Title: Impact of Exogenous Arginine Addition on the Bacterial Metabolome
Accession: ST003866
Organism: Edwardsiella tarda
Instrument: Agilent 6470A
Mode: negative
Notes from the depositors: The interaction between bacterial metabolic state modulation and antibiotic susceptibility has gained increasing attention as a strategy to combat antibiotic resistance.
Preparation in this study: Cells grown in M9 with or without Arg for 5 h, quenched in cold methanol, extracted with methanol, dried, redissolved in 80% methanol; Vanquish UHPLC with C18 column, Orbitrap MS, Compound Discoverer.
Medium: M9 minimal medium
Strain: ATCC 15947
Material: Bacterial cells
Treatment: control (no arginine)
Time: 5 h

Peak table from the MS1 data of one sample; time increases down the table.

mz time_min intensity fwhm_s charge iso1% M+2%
125.0594 0.41 6.8e5 17 - - -
113.0342 0.41 6.5e5 17 - - -
220.1460 0.42 2.2e6 18 - - -
130.0257 0.42 1.2e6 17 - - -
154.0259 0.42 1.1e6 17 - - -
108.0203 0.42 1.8e6 18 - - -
145.0129 0.44 2.1e6 18 - - -
142.9972 0.44 1.1e6 17 - - -
115.0750 0.44 9.7e5 17 - - -
112.0027 0.44 7.5e5 32 - - -
130.9971 0.44 6.4e5 16 - - -
144.0050 0.45 1.1e6 17 - - -
143.1063 0.45 5.6e5 16 - - -
126.9632 0.47 6.6e5 12 - - -
154.9974 0.49 1.3e6 18 - - -
145.9616 0.50 8.0e5 12 - - -
255.2323 0.51 1.2e6 17 - - -
918.5116 0.56 5.7e6 1 1 31 34
772.5799 0.56 5.6e6 1 1 33 32
454.7930 0.56 5.0e6 2 1 21 67
626.6477 0.56 4.2e6 1 1 26 -
670.6604 0.56 3.6e6 1 - - -
698.6536 0.56 3.5e6 1 - - -
628.7199 0.56 3.4e6 1 1 30 45
280.8683 0.56 3.4e6 2 - - -
435.2508 0.56 3.0e6 1 1 21 -
551.7268 0.56 2.9e6 1 - - -
550.7272 0.56 2.7e6 1 - - -
671.6561 0.56 2.6e6 1 - - -
658.6394 0.56 2.4e6 1 - - -
686.6711 0.56 2.4e6 1 - - -
684.6760 0.56 2.4e6 1 - - -
412.7830 0.56 2.3e6 1 - - -
394.7922 0.56 2.3e6 1 - - -
541.7104 0.56 2.2e6 1 - - -
364.7975 0.56 2.2e6 1 - - -
916.5168 0.56 2.1e6 1 1 81 -
292.8683 0.56 1.9e6 1 - - -
676.6510 0.56 1.9e6 1 - - -
846.5812 0.56 1.7e6 1 - - -
771.5803 0.56 1.7e6 1 - - -
804.5694 0.56 1.7e6 1 - - -
624.6523 0.56 1.7e6 1 - - -
625.6408 0.56 1.6e6 1 - - -
422.7860 0.56 1.5e6 1 - - -
718.6602 0.56 1.4e6 1 - - -
191.9226 0.56 1.4e6 2 - - -
450.2619 0.56 1.4e6 1 - - -
612.7453 0.56 1.3e6 1 - - -
251.0766 0.56 1.3e6 16 - - -
1064.4431 0.56 1.3e6 1 - - -
338.8392 0.56 1.3e6 6 - - -
564.2016 0.56 1.3e6 1 - - -
840.5669 0.56 1.2e6 1 - - -
817.5784 0.56 1.2e6 1 - - -
512.7069 0.56 1.2e6 1 - - -
525.7155 0.56 1.2e6 2 - - -
328.8353 0.56 1.2e6 2 - - -
332.8680 0.56 1.1e6 1 - - -
265.0559 0.56 1.1e6 4 - - -
703.6436 0.56 1.1e6 1 - - -
138.6796 0.56 1.1e6 1 - - -
421.2354 0.56 1.1e6 1 - - -
308.9678 0.56 1.1e6 2 - - -
656.6435 0.56 1.0e6 2 - - -
404.7972 0.56 9.6e5 1 - - -
694.6358 0.56 9.2e5 1 - - -
986.4976 0.56 8.6e5 1 - - -
419.8019 0.56 7.9e5 3 - - -
434.8038 0.56 7.6e5 9 - - -
102.1968 0.56 7.6e5 1 - - -
922.5102 0.56 7.5e5 1 - - -
395.2194 0.56 7.3e5 2 - - -
627.7222 0.56 7.1e5 1 - - -
194.9041 0.56 7.0e5 4 - - -
190.9482 0.56 6.7e5 2 - - -
477.7157 0.56 6.5e5 2 - - -
166.9093 0.56 5.6e5 4 - - -
321.8715 0.56 5.7e6 7 - - -
486.7851 0.56 5.1e6 2 - - -
421.7962 0.56 3.8e6 3 - - -
538.7454 0.56 3.4e6 1 - - -
486.7649 0.56 3.2e6 7 1 17 -
699.6514 0.56 2.8e6 1 - - -
599.7162 0.56 2.8e6 2 - - -
502.7601 0.56 2.7e6 3 - - -
376.8505 0.56 2.6e6 9 - - -
479.7100 0.56 2.5e6 1 - - -
474.7802 0.56 2.3e6 4 - - -
544.6898 0.56 2.3e6 5 - - -
190.9776 0.56 2.1e6 2 - - -
768.6376 0.56 2.1e6 1 - - -
472.7591 0.56 2.1e6 8 - - -
496.7874 0.56 2.0e6 2 - - -
620.7107 0.56 1.9e6 2 - - -
456.7543 0.56 1.8e6 2 - - -
660.7089 0.56 1.8e6 1 - - -
439.8062 0.56 1.7e6 3 - - -
339.8574 0.56 1.7e6 2 - - -
704.6477 0.56 1.6e6 1 - - -
451.7897 0.56 1.6e6 4 1 47 -
475.7791 0.56 1.6e6 3 - - -
492.7702 0.56 1.5e6 4 - - -
441.7854 0.56 1.5e6 3 - - -
770.5832 0.56 1.5e6 1 - - -
586.6877 0.56 1.4e6 2 - - -
621.7100 0.56 1.3e6 1 - - -
479.7961 0.56 1.3e6 1 - - -
488.7831 0.56 1.3e6 1 - - -
190.8763 0.56 1.3e6 3 - - -
424.2457 0.56 1.2e6 1 - - -
732.6194 0.56 1.2e6 1 - - -
312.8407 0.56 1.1e6 9 - - -
362.7829 0.56 1.1e6 2 - - -
290.8533 0.56 1.1e6 2 - - -
435.8113 0.56 1.1e6 1 - - -
350.8569 0.56 1.1e6 4 - - -
435.9563 0.56 9.6e5 1 - - -
458.7894 0.56 9.5e5 2 - - -
146.9712 0.56 9.1e5 2 - - -
669.6544 0.56 8.2e5 2 - - -
464.8198 0.56 8.0e5 2 - - -
570.7132 0.56 7.9e5 2 - - -
420.7878 0.56 7.8e5 2 - - -
478.7966 0.56 6.8e5 1 - - -
120.6970 0.56 6.6e5 1 - - -
400.7560 0.56 6.4e5 8 - - -
465.8201 0.56 6.3e5 1 - - -
449.2301 0.56 5.7e5 3 - - -
105.9345 0.57 3.2e6 6 - - -
615.7112 0.57 1.6e6 2 - - -
469.7802 0.57 1.5e6 6 1 39 -
455.7856 0.57 1.5e6 35 - - -
384.8451 0.57 1.3e6 7 - - -
333.8675 0.57 1.2e6 2 - - -
437.2299 0.57 1.1e6 3 - - -
385.8440 0.57 1.0e6 7 - - -
597.7194 0.57 9.2e5 1 - - -
494.7891 0.57 7.0e5 3 - - -
497.8117 0.57 5.5e5 1 - - -
298.8344 0.57 4.6e6 10 - - -
398.7590 0.57 2.2e6 7 - - -
324.8340 0.57 1.3e6 11 - - -
304.9082 0.57 9.6e5 12 - - -
474.7601 0.57 8.9e5 10 - - -
121.9497 0.57 6.7e5 15 - - -
484.7689 0.57 5.5e5 5 - - -
328.8260 0.58 3.3e6 12 - - -
190.9381 0.58 2.5e6 6 - - -
300.8312 0.58 1.5e6 11 - - -
237.0609 0.58 1.0e6 12 - - -
190.9146 0.58 8.2e5 3 - - -
252.8288 0.58 6.7e5 9 - - -
320.8635 0.58 1.4e6 11 - - -
187.9409 0.58 1.4e6 39 - - -
618.7632 0.58 5.9e5 9 - - -
327.8304 0.59 1.2e6 11 - - -
404.8453 0.60 4.1e6 11 1 12 19
349.8664 0.60 3.2e6 14 - - -
190.9197 0.60 1.5e6 10 - - -
472.8326 0.60 1.4e6 12 - - -
325.8323 0.60 1.2e6 13 - - -
232.9306 0.60 9.7e5 39 - - -
174.9324 0.61 2.2e6 18 - - -
204.9432 0.61 1.3e6 15 - - -
466.7462 0.64 6.8e5 9 - - -
430.5125 0.64 6.1e5 17 - - -
136.9085 0.65 4.5e6 21 - - -
403.5549 0.65 2.4e6 9 2 27 -
408.8218 0.65 1.3e6 15 1 16 -
178.9032 0.65 9.1e5 21 - - -
318.7973 0.65 6.9e5 10 - - -
330.8067 0.65 5.7e5 11 - - -
138.9055 0.66 1.4e6 20 - - -
316.8003 0.66 1.1e6 11 - - -
190.8771 0.66 1.1e6 5 - - -
196.8839 0.66 7.1e5 18 - - -
256.9201 0.67 5.9e5 17 - - -
197.8888 0.69 1.0e6 18 - - -
417.8538 0.69 5.6e5 17 - - -
362.8748 0.71 1.8e6 39 - - -
248.8865 0.71 6.5e5 30 - - -
330.8255 0.71 5.8e5 29 - - -
170.8698 0.72 2.9e6 29 - - -
172.8668 0.72 1.9e6 27 - - -
430.0104 0.72 1.4e6 32 - - -
326.9026 0.72 1.2e6 30 - - -
362.7831 0.75 1.1e6 16 1 17 -
521.7728 0.76 1.3e6 28 - - -
443.7565 0.77 6.6e5 24 - - -
290.8533 0.81 2.9e6 30 - - -
357.8382 0.81 7.1e5 33 - - -
105.0180 0.85 3.5e6 54 - - -
135.0285 0.85 9.2e5 44 - - -
146.9222 0.87 1.8e6 45 - - -
234.7608 0.89 6.7e5 23 - - -
385.8323 0.89 6.1e5 28 - - -
274.8585 0.90 7.4e5 36 - - -
348.8586 0.96 1.9e6 36 - - -
232.7633 0.96 8.8e5 23 - - -
